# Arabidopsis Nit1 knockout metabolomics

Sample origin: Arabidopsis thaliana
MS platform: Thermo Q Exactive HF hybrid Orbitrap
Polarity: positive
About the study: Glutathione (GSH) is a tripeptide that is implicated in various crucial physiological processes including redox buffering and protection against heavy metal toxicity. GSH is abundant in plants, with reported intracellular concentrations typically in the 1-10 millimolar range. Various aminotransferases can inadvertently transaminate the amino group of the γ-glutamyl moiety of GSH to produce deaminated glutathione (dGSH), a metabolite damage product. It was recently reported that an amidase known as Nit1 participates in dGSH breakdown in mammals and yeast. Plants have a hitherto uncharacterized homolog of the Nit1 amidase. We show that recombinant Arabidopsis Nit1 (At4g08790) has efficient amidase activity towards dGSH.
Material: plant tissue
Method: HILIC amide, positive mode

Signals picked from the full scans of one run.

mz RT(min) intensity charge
119.0527 3.21 3.4e6 1
204.0870 3.21 3.1e6 1
223.1331 3.21 2.6e6 1
130.0653 3.21 2.3e6 -
99.0806 3.21 2.1e6 -
296.1708 3.21 2.1e6 1
198.0876 3.21 1.7e6 -
757.5578 3.21 1.7e6 -
782.5687 3.21 1.6e6 1
261.0740 3.21 1.5e6 -
172.0606 3.21 1.4e6 -
192.0869 3.21 1.4e6 -
116.0707 3.21 1.2e6 -
176.0379 3.21 1.1e6 -
88.0758 3.21 3.5e6 -
781.5573 3.21 1.5e6 -
177.1058 3.21 1.3e6 -
223.1179 3.22 6.7e6 -
114.1028 3.22 1.4e6 -
174.1028 3.23 5.9e6 1
97.0286 3.23 2.6e6 -
83.0856 3.23 1.0e6 -
486.3067 3.23 1.2e6 1
486.2337 3.23 1.2e6 1
83.0605 3.26 2.4e6 -
427.1734 3.26 1.5e6 -
302.1239 3.26 1.4e6 -
286.2745 3.26 1.1e6 -
133.1013 3.26 1.1e6 -
191.1432 3.26 5.5e6 1
227.1643 3.26 4.5e6 1
418.2077 3.26 2.9e6 -
756.5545 3.26 2.7e6 -
407.2476 3.26 2.2e6 -
371.2070 3.26 2.0e6 1
200.0920 3.26 1.9e6 -
241.1484 3.26 1.3e6 -
366.2126 3.26 1.2e6 -
508.2181 3.26 1.1e6 1
218.1293 3.26 1.1e6 -
69.0449 3.27 1.8e6 -
87.0442 3.27 1.1e6 -
100.0758 3.28 8.6e6 -
127.0391 3.28 1.5e6 1
90.0550 3.29 1.5e6 -
98.0241 3.29 1.2e6 -
105.0370 3.29 1.1e6 -
219.2241 3.29 1.0e6 -
216.1818 3.29 1.0e6 -
184.0972 3.30 4.5e6 1
221.1161 3.30 3.3e6 -
224.1601 3.30 1.1e6 -
129.1024 3.34 6.7e6 -
85.0762 3.34 4.2e6 -
97.0286 3.34 1.7e6 -
213.1348 3.34 1.5e6 -
220.0981 3.34 1.4e6 -
146.0636 3.35 8.0e6 -
305.1500 3.35 4.6e6 1
409.1111 3.35 3.9e6 -
432.1871 3.35 3.3e6 1
174.0763 3.35 3.0e6 -
147.0442 3.35 2.8e6 1
150.0585 3.35 2.7e6 -
86.0602 3.35 1.7e6 -
92.0370 3.35 1.5e6 -
111.0554 3.35 1.4e6 -
364.0879 3.35 1.3e6 1
98.0242 3.35 1.2e6 -
97.0650 3.35 1.1e6 -
795.2318 3.35 1.1e6 -
220.1797 3.35 1.0e6 -
194.1214 3.35 1.4e6 -
133.0320 3.37 5.2e6 -
175.0392 3.37 3.9e6 -
91.0544 3.37 2.0e6 -
119.0493 3.37 1.5e6 -
209.0701 3.37 1.2e6 -
387.1292 3.37 8.9e6 1
139.0756 3.37 3.5e6 1
227.0802 3.37 3.0e6 -
225.0628 3.37 2.4e6 -
157.0862 3.37 1.3e6 -
207.0540 3.37 1.2e6 -
225.0866 3.38 2.1e6 -
149.0963 3.39 4.6e6 -
104.0708 3.41 1.5e6 -
192.0769 3.43 8.4e6 1
149.0963 3.43 7.9e6 1
425.1577 3.43 7.8e6 1
163.1119 3.43 6.9e6 1
161.1326 3.43 6.8e6 1
386.1213 3.43 6.5e6 -
445.2550 3.43 5.9e6 1
328.1970 3.43 5.1e6 -
432.2597 3.43 4.4e6 1
123.0806 3.43 3.7e6 1
123.1170 3.43 3.6e6 1
119.0857 3.43 3.6e6 1
179.1433 3.43 2.9e6 1
147.1170 3.43 2.9e6 1
282.1554 3.43 2.7e6 -
353.1924 3.43 2.3e6 1
113.0598 3.43 2.3e6 -
127.0980 3.43 2.3e6 -
165.1276 3.43 2.1e6 -
174.1127 3.43 1.7e6 -
372.1295 3.43 1.6e6 -
369.1913 3.43 1.5e6 1
107.0857 3.43 1.5e6 -
121.1013 3.43 1.4e6 -
409.1838 3.43 1.4e6 1
105.0701 3.43 1.3e6 -
127.0868 3.44 1.1e6 -
118.0653 3.46 3.6e6 -
120.0446 3.46 2.4e6 -
163.0425 3.46 2.1e6 -
162.0762 3.46 1.1e6 -
94.0653 3.46 1.1e6 -
232.0278 3.49 2.2e6 -
209.1175 3.51 2.0e6 1
192.0657 3.52 2.8e6 -
538.2291 3.52 1.4e6 1
118.0653 3.53 5.4e6 1
241.1436 3.53 2.0e6 1
144.0446 3.53 2.9e6 -
209.1400 3.53 1.4e6 -
324.1082 3.53 1.4e6 -
282.0613 3.53 1.2e6 1
156.1133 3.55 5.4e6 -
146.0636 3.55 6.2e6 -
268.1394 3.55 4.6e6 1
598.2502 3.55 4.3e6 1
220.0819 3.55 4.0e6 1
362.0641 3.55 2.6e6 -
249.1713 3.55 1.9e6 1
265.1074 3.55 1.0e6 -
214.0851 3.56 1.5e6 -
118.0653 3.58 4.1e6 -
111.0442 3.58 1.1e6 -
205.0499 3.58 7.3e6 1
146.0636 3.58 6.1e6 -
156.1134 3.58 4.7e6 -
139.9148 3.58 3.9e6 -
240.0869 3.58 2.0e6 -
302.1239 3.58 1.4e6 -
373.1286 3.58 1.2e6 1
343.1181 3.58 1.2e6 -
193.0862 3.58 1.1e6 -
84.0445 3.59 2.1e6 -
156.1133 3.63 4.5e6 -
200.0920 3.66 2.6e6 1
84.0445 3.66 2.4e6 -
92.0370 3.66 1.2e6 -
227.1028 3.66 1.1e6 -
139.9149 3.66 5.6e6 -
174.0763 3.66 2.5e6 1
369.1186 3.66 2.4e6 1
427.1735 3.66 2.0e6 1
154.0500 3.66 1.8e6 -
212.1033 3.67 2.6e6 1
393.0588 3.67 1.3e6 1
291.1819 3.68 1.7e6 1
116.0708 3.69 1.0e6 -
84.0445 3.71 2.6e6 -
147.0652 3.71 1.8e6 -
134.0813 3.71 1.2e6 -
146.0636 3.71 8.3e6 -
151.0756 3.71 5.4e6 -
240.8665 3.71 2.8e6 -
114.0552 3.71 2.0e6 -
139.0392 3.71 2.0e6 -
170.0576 3.71 1.6e6 -
341.8183 3.71 1.5e6 -
202.1262 3.71 1.4e6 -
97.0286 3.71 1.3e6 -
109.0650 3.74 4.7e6 1
280.0456 3.74 4.0e6 -
184.0607 3.74 4.0e6 1
333.1185 3.74 3.9e6 1
298.0562 3.74 3.6e6 1
160.0606 3.74 3.4e6 -
118.0653 3.74 2.5e6 -
420.2235 3.74 1.9e6 1
254.1026 3.74 1.6e6 -
228.1234 3.74 1.2e6 -
307.0852 3.74 1.1e6 -
229.1438 3.76 7.1e6 -
326.1272 3.76 7.0e6 -
328.1428 3.76 6.4e6 -
194.0484 3.76 2.7e6 -
240.0870 3.76 2.6e6 -
135.1169 3.76 2.0e6 -
162.0585 3.76 1.6e6 -
227.1281 3.76 1.3e6 -
406.2079 3.76 8.4e6 1
146.0636 3.76 7.6e6 -
282.1551 3.76 4.5e6 1
282.0976 3.76 3.9e6 1
571.4727 3.76 2.9e6 -
